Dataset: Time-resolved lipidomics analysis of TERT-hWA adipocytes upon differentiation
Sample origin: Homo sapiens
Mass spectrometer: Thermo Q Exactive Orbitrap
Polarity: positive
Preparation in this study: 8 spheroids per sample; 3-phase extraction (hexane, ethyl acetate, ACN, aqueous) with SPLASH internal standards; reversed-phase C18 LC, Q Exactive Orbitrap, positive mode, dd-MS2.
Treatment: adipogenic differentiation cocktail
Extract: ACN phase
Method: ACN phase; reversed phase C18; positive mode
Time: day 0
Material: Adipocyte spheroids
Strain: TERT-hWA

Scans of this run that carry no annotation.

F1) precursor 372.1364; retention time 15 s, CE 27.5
62.9344   22
70.9643   22
90.9774   67
97.0085   100
98.9847   62
107.8594   25
174.9927   51
236.9077   23
327.0795   33

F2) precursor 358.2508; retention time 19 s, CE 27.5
65.9300   59
65.9319   21
91.0548   53
97.0083   23
149.0236   34
164.9209   100
215.0834   18
221.9391   8
222.8797   51
232.9086   18

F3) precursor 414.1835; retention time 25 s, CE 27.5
65.9917   100
65.9937   22
68.0836   11
90.9772   20
97.0055   21
97.0087   14
164.9210   27
298.0428   11
327.0788   42
369.1260   13

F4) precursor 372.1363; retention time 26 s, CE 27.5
65.9912   70
65.9931   100
90.9773   76
97.0073   59
98.9847   42
109.1019   17
174.9925   78
299.2010   17
300.9526   16
327.0777   41

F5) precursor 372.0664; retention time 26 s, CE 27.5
65.9849   100
65.9869   63
90.9773   32
97.0064   52
98.9847   41
164.9212   15
174.9930   25
201.2267   16
251.0004   21
327.0783   73

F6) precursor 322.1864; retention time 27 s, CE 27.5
60.9498   46
85.1017   46
89.0605   46
97.0059   91
97.0090   83
118.9618   43
128.9535   45
137.0915   45
151.0967   55
187.0967   100

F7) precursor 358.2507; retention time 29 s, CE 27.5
90.9771   7
91.0549   69
97.0077   20
149.0235   40
159.0209   11
164.9208   100
215.0836   29
222.8796   61
232.9084   15
271.1428   10

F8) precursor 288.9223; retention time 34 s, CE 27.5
66.0038   14
71.0863   2
90.9773   100
97.0057   2
97.0089   2
220.9350   17

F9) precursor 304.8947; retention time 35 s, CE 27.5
90.9773   100
97.0063   4
97.0092   2

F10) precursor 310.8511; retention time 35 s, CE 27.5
97.0059   8
97.0094   5
106.9511   3
145.1026   2
164.9209   100
197.8453   2
226.1059   3
227.2620   2
262.9502   3

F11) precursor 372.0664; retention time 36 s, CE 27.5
90.9773   75
97.0065   100
98.9848   94
129.9860   23
136.9004   21
159.0417   27
174.9925   63
196.1084   25
224.0111   22
327.0778   56

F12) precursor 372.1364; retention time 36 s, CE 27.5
90.9772   100
97.0060   51
97.0086   32
98.9848   71
109.9866   27
158.9639   26
174.9924   57
176.9557   26
193.9956   26
327.0787   79

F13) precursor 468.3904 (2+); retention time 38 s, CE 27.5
66.4050   80
66.4067   24
89.0603   90
97.0065   39
128.9539   35
133.0862   100
164.9210   19
177.1123   26
264.9289   19
283.1763   76

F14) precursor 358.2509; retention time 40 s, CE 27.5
85.8826   7
91.0548   54
97.0067   14
149.0238   39
164.9209   100
167.8579   7
215.0833   16
222.8795   53
232.9079   11
275.1419   7

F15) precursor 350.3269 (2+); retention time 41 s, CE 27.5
66.1262   74
85.1019   12
89.0605   44
90.9772   21
97.0082   23
133.0862   11
151.0967   100
164.9206   37
222.8800   13
224.8765   12

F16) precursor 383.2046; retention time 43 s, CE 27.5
66.0028   16
66.0043   88
80.9486   100
82.9456   23
97.0056   14
97.0087   13
140.9036   15
198.8627   15
206.8947   14
383.2048   22

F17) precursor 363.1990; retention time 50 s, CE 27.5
90.9773   100
158.9644   59
226.9518   6

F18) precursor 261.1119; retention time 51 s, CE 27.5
80.9486   2
82.9456   4
135.0031   4
199.0750   2
217.0856   3
217.1050   4
229.1051   4
243.1013   12
261.1122   100

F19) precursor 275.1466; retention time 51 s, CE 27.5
66.0441   6
80.9486   100
90.9773   17
105.0340   4
160.0856   3

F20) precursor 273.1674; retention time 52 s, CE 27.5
273.1309   6
273.1676   100
273.1987   1

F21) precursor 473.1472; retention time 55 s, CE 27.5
59.0500   2
82.9455   1
97.0082   2
115.0760   1
205.0240   1
218.9198   1
266.9799   1
409.1759   36
417.0852   4
473.1475   100

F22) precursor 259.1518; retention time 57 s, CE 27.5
58.0660   3
80.9486   18
82.9456   17
111.0445   4
129.0187   4
129.0550   6
174.9530   100
192.9636   23
232.0110   52
259.1523   69

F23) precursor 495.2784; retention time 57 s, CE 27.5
55.0131   6
55.0143   11
59.0500   6
87.0446   6
97.0059   9
97.0087   10
152.9651   5
330.8243   5
331.1043   7
495.2790   100

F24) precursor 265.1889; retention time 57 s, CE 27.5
59.0499   1
80.9486   2
181.0650   2
191.1044   1
265.1891   100

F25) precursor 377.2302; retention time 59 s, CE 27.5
59.0421   2
80.9486   4
82.9456   5
89.0605   2
97.0059   3
97.0088   3
133.0863   3
209.1153   4
359.2190   3
377.2318   100

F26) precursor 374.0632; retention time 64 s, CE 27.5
65.9970   72
80.9487   15
97.0064   19
98.9847   100
159.0421   20
174.9926   59
176.9896   24
235.0503   7
251.0005   14
252.9975   15

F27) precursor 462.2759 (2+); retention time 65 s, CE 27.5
66.3995   4
69.0344   3
119.0860   100
120.0893   62
121.0926   13
129.0551   3
135.0808   21
136.0841   15
282.1422   3
417.2186   6

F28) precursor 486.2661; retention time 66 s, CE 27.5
80.9486   2
119.0860   100
120.0893   2
135.0807   4
441.2094   6

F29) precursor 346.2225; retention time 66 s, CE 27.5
54.9571   30
56.0738   26
61.9166   27
80.9487   34
97.0070   100
98.9848   100
112.1001   32
174.9532   47
174.9922   45
235.7775   28

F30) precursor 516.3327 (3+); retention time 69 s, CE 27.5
119.0856   50
164.9207   62
206.8948   43
216.9230   43
222.8793   100
224.8764   76
254.8244   29
280.8381   69
282.8352   84
340.7940   68

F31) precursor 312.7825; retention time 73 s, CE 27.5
80.9486   68
91.0549   100
97.0080   5
138.9068   6
149.0237   34
159.0207   6
191.0707   5
196.8657   5
209.0812   6
215.0835   5

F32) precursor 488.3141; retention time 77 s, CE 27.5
65.9965   3
65.9983   19
74.0972   10
80.9486   12
90.9773   6
97.0085   4
102.1283   100
158.9646   6
216.9234   5
226.9520   4

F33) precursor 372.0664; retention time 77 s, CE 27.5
63.9301   36
80.9485   65
82.9455   42
97.0071   100
98.9846   82
174.9928   60
281.9912   32
302.9818   33
327.0785   41
368.0605   34

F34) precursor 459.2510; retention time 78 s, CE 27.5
80.9486   100
90.9771   27
97.0063   41
97.0089   21
119.0860   51
188.1815   21
206.8940   38
343.1315   48
358.1311   61
359.9922   21

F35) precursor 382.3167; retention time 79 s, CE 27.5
80.9486   70
82.9455   17
90.9772   13
97.0077   39
103.0760   100
146.8567   14
164.9209   41
256.8212   14
348.1049   14
382.3128   14

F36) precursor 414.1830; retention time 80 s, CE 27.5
80.9486   93
82.9455   70
90.9772   100
97.0084   86
103.0759   86
180.8949   68
238.8531   41
313.1204   63
327.0784   88
386.1339   38

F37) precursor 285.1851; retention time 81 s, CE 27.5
65.8951   28
65.8971   7
80.9486   49
85.0655   30
90.9773   21
97.0086   8
164.9209   100
225.1275   13
267.1748   8
285.1851   9

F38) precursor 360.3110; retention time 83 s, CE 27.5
66.0977   100
97.0081   33
135.1168   17
164.9207   61
204.1859   11
224.8762   29
242.8410   11
329.1518   10

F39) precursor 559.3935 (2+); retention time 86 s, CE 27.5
85.1019   12
87.0448   15
89.0603   100
90.9776   8
97.0067   16
102.0681   16
133.0862   86
149.1175   8
177.1124   36
221.1385   11

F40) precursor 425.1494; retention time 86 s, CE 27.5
80.9484   20
90.9773   63
97.0079   41
164.9211   58
180.8948   20
220.9351   100
287.7284   17
288.9232   20
306.8522   77
425.1507   20

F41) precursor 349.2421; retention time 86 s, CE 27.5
66.0661   71
80.9486   18
82.9456   22
89.0606   6
90.9774   6
96.9224   10
97.0070   26
138.9063   6
164.9209   100
222.8797   44

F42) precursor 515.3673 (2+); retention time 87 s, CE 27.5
85.1018   21
87.0447   13
89.0604   100
97.0079   27
117.0915   7
124.0810   11
133.0862   89
149.1174   17
164.9210   9
177.1126   32

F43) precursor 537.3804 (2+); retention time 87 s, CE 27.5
87.0447   12
89.0604   100
97.0081   27
117.0913   13
133.0863   84
155.0996   11
177.1128   45
199.1255   10
216.9232   11
300.0621   14

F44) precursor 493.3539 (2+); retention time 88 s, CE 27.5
71.0863   14
85.1018   19
89.0603   100
97.0059   13
133.0862   100
149.1175   12
177.1127   30
220.9350   11
288.9222   15
357.1466   15

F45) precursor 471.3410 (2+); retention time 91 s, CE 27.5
65.9990   64
71.0863   21
85.1020   19
87.0447   11
89.0604   100
97.0084   18
102.0681   12
133.0863   90
149.1175   10
177.1125   36

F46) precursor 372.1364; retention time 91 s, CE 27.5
80.9486   50
90.9772   49
97.0082   100
98.9848   81
138.8550   31
174.9926   53
213.8955   33
313.9141   32
327.0783   80
357.0202   31

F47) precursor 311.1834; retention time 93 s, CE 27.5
69.0708   7
83.0864   8
93.9497   6
97.0062   11
97.0088   8
164.9208   43
209.1172   6
264.8389   6
265.2115   6
311.1835   100

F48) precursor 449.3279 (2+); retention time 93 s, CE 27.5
65.8166   100
71.0863   17
87.0447   13
89.0604   76
97.0067   31
133.0863   84
149.1176   15
177.1123   27
221.1388   12
306.8519   29

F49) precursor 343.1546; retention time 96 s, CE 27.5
80.9486   56
90.9774   30
97.0077   13
105.0341   41
163.0756   100
164.9211   29
216.9229   5
240.2328   15
255.9601   4
306.8516   8

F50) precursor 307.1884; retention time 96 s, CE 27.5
57.0707   3
90.9772   2
97.0080   5
164.9208   100
180.8948   4
220.1782   3
307.1888   24

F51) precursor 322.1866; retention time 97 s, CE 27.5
80.9486   69
89.0606   45
97.0064   100
97.0093   48
110.9955   35
111.0451   34
143.0705   36
157.0497   67
187.0971   72
198.8032   35

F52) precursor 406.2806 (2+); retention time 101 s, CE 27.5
65.8759   100
65.8779   79
80.9485   27
82.9455   34
97.0057   23
97.0089   28
164.9209   71
185.0810   40
220.9361   27
222.8797   67

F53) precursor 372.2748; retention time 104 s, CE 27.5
57.0707   19
60.0816   30
90.9773   100
97.0067   29
98.9848   46
107.0707   49
164.9208   15
174.9925   23
326.2154   56
327.0787   41

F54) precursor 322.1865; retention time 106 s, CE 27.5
82.9458   44
97.0058   96
97.0090   100
111.9294   41
151.0965   45
157.0496   62
180.8947   96
187.0974   61
259.9531   52
274.1555   43

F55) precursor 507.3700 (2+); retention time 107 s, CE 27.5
71.0863   17
87.0448   16
89.0603   87
97.0075   17
102.0681   11
133.0862   100
149.1177   8
177.1124   50
221.1392   13
364.8107   7

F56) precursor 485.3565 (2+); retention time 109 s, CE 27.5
71.0863   22
87.0447   15
89.0603   100
97.0066   19
133.0862   95
149.1173   12
164.9207   10
177.1125   47
199.1255   11
221.1386   13

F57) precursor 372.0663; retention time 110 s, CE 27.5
60.0465   12
65.9933   39
65.9952   100
90.9772   25
97.0073   49
98.9847   25
174.9925   24
235.0492   12
251.0005   20
327.0785   46

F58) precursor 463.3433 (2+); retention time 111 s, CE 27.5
66.2471   32
71.0863   16
85.1019   18
87.0447   8
89.0604   96
133.0862   100
149.1176   9
164.9208   9
177.1126   44
199.1256   11

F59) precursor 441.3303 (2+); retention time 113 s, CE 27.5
65.8777   51
71.0863   21
85.1019   17
89.0603   98
90.9773   39
133.0862   100
149.1177   13
158.9643   26
177.1125   42
199.1259   17

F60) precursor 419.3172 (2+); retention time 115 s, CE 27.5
66.3315   46
71.0863   33
85.1019   21
89.0604   100
97.0072   16
102.0682   13
124.0811   13
133.0862   90
164.9210   20
177.1125   40

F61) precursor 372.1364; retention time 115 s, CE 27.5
65.8929   61
85.0292   8
90.9773   18
97.0061   14
98.9847   15
164.9207   6
174.9925   8
268.2638   29
269.2676   100
327.0785   12

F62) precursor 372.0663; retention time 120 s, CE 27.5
65.9929   100
82.9454   14
90.9773   25
97.0059   21
97.0092   13
98.9848   25
174.9926   21
268.2642   31
269.2673   87
327.0785   23

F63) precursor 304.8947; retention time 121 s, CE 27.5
57.0707   3
71.0864   9
85.1019   3
89.0604   3
90.9773   100
96.9842   3
97.0062   5
97.0092   4
164.9210   3
303.1671   3

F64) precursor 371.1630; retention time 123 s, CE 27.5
80.9485   3
90.9775   4
91.0580   3
97.0084   11
129.0552   4
164.9209   10
166.9165   4
268.2640   47
329.2119   3
371.1632   100

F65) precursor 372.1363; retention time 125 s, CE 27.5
50.0567   26
90.9773   56
97.0062   100
98.9847   77
102.0231   23
174.9920   38
269.2673   61
323.8571   25
327.0783   70
330.7613   24

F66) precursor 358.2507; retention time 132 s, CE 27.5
90.9773   10
91.0549   94
94.9662   8
97.0071   20
149.0235   58
164.9208   100
209.0814   11
215.0832   15
222.8794   48
232.9080   14

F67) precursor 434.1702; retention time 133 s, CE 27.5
97.0080   100
113.8443   27
164.9210   89
222.8796   32
223.0646   42
246.1273   26
274.1206   25
306.8528   30
363.8525   26
372.7800   29

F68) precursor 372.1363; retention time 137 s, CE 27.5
71.9762   18
80.9486   25
90.9772   58
91.0580   23
97.0074   100
98.9848   85
163.9853   20
174.9926   64
302.8958   21
327.0786   49

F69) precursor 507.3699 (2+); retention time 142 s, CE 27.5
71.0863   17
85.1018   14
87.0447   10
89.0603   100
97.0070   21
133.0863   84
149.1173   11
177.1124   33
221.1384   10
371.1628   11

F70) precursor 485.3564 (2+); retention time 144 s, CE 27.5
71.0864   21
85.1019   21
87.0448   16
89.0604   100
117.0914   12
124.0811   12
133.0863   97
149.1176   16
155.0993   14
177.1126   36

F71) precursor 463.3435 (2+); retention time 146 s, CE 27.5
65.9749   9
65.9768   34
71.0863   14
85.1019   10
87.0447   8
89.0604   100
133.0863   74
149.1176   11
177.1123   33
221.1386   10

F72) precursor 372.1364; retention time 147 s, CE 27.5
90.9772   100
97.0084   71
98.9848   81
111.8767   30
151.9789   28
164.9208   36
174.9927   83
250.9998   24
306.3654   23
327.0783   96

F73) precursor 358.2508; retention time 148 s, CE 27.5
91.0549   71
96.9224   11
97.0071   18
149.0238   43
159.0211   9
164.9209   100
215.0836   34
222.8795   45
232.9082   18
284.8932   8

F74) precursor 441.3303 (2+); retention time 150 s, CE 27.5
65.9342   18
71.0863   33
85.1019   24
89.0604   100
90.9773   33
121.0652   19
133.0863   78
158.9644   18
165.0912   17
177.1125   30

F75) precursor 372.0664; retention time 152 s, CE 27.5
71.0862   31
73.0293   30
82.0445   27
90.9773   94
97.0062   72
98.9847   100
174.9925   64
327.0778   47

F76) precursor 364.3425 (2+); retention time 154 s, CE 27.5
65.8103   62
65.8122   18
89.0604   73
90.9773   48
97.0060   19
133.0864   32
151.0967   87
164.9209   27
195.1233   24
306.8523   100

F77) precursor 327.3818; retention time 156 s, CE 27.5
66.0639   9
66.0658   4
98.9848   87
153.0702   4
159.0420   20
174.9926   12
233.0364   7
235.0506   3
251.0472   4
327.3820   100

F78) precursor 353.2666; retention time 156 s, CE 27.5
66.0630   3
80.9486   80
89.0603   4
90.9773   77
97.0068   9
158.9643   32
164.9209   10
216.9231   5
344.6734   3
353.2668   100

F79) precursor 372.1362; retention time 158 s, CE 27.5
65.9209   79
65.9229   100
90.9774   28
97.0062   45
98.9848   37
164.9211   20
174.9922   32
251.0015   16
284.7500   15
327.0785   33

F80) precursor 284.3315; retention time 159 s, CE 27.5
80.9486   4
89.0604   1
90.9774   1
97.0062   1
147.9984   1
164.9208   10
239.1494   1
284.3317   100

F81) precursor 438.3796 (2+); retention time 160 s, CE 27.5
66.2832   37
80.9486   11
89.0604   81
90.9773   13
133.0863   91
149.1174   11
151.0966   11
164.9209   18
177.1123   20
239.1492   100

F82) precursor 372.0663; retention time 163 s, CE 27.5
82.9456   30
89.0603   27
90.9773   32
97.0058   86
97.0092   39
98.9848   100
174.9924   61
283.2825   53
314.0172   22
327.0779   80

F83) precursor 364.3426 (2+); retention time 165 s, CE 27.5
66.0753   49
66.0773   29
73.0292   17
89.0603   58
90.9773   50
97.0071   23
151.0968   94
164.9211   29
252.0508   20
306.8521   100

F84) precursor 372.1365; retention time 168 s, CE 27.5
60.0817   24
82.9458   24
90.9773   100
97.0063   55
98.9848   75
107.9673   28
138.1055   26
174.9926   36
251.0002   26
327.0782   55

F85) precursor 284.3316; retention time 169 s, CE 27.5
80.9486   7
89.0602   1
90.9773   1
95.0862   1
97.0070   1
147.9983   2
164.9208   13
248.2452   1
284.3318   100

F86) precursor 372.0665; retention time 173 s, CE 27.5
82.9456   41
90.9771   37
97.0061   54
97.0087   62
98.9847   70
174.9925   100
251.0008   34
272.8312   32
301.0191   33
327.0788   99

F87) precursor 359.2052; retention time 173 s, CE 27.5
80.9484   7
91.0549   7
92.0582   5
96.9224   8
97.0049   7
97.0082   20
164.9209   100
222.8796   60
232.9080   19
286.1174   4

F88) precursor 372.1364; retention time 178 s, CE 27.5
64.0845   15
80.9488   15
90.9774   46
97.0072   46
98.9848   41
107.9673   21
174.9924   38
186.1364   15
283.2630   100
327.0789   60

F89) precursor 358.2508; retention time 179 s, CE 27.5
65.9820   78
91.0549   82
97.0064   21
149.0238   42
164.9209   100
209.0815   14
215.0836   27
222.8795   84
232.9081   16
275.1410   11

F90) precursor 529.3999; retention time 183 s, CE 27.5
86.0971   4
184.0737   100

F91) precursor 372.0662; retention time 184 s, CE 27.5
62.0609   18
82.9456   10
90.9772   24
97.0066   35
98.9847   41
174.9923   16
251.0010   10
274.9465   9
283.2635   100
327.0779   27

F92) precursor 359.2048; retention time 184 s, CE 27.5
65.9186   9
65.9204   42
80.9485   8
90.9771   6
91.0548   6
96.9223   8
97.0081   13
164.9209   100
222.8794   65
232.9081   17

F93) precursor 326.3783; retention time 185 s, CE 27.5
59.0500   3
71.8852   1
80.9484   3
97.0082   4
98.9847   43
159.0420   7
164.9210   2
174.9925   6
235.0490   2
326.3785   100

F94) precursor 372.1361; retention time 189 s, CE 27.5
90.9773   78
91.0579   37
97.0062   100
97.0095   35
98.9848   73
174.9927   46
216.2561   29
251.0004   28
283.2636   82
327.0786   76

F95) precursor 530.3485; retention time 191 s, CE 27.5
86.0971   4
133.1014   8
171.1017   2
184.0737   100
185.0772   23

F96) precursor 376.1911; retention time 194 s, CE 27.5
97.0062   4
98.9847   1
164.9210   6
176.9901   1
179.0625   1
222.8799   4
309.0302   1
343.0316   1
374.4585   1
376.1914   100

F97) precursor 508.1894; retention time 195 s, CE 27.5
90.9771   81
97.0075   85
158.9643   94
205.1649   40
223.0638   100
226.9520   74
299.0628   78
306.8522   52
351.7437   40
374.9335   42

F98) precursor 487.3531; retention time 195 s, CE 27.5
81.0706   2
83.0862   3
95.0861   3
97.0089   4
135.1170   2
147.9078   2
164.9211   6
315.3392   4
346.3337   100
487.3597   3

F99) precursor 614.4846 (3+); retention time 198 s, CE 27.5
133.0862   100
177.1125   36
206.8943   7
216.9231   63
226.9518   33
327.2022   7
342.8700   11
352.8985   6
415.2545   35
897.6708   6

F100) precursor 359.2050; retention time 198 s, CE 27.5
80.9486   7
96.9222   6
97.0066   11
97.0095   4
159.1981   4
164.9208   100
202.8948   4
222.8795   58
232.9082   24
290.8671   4
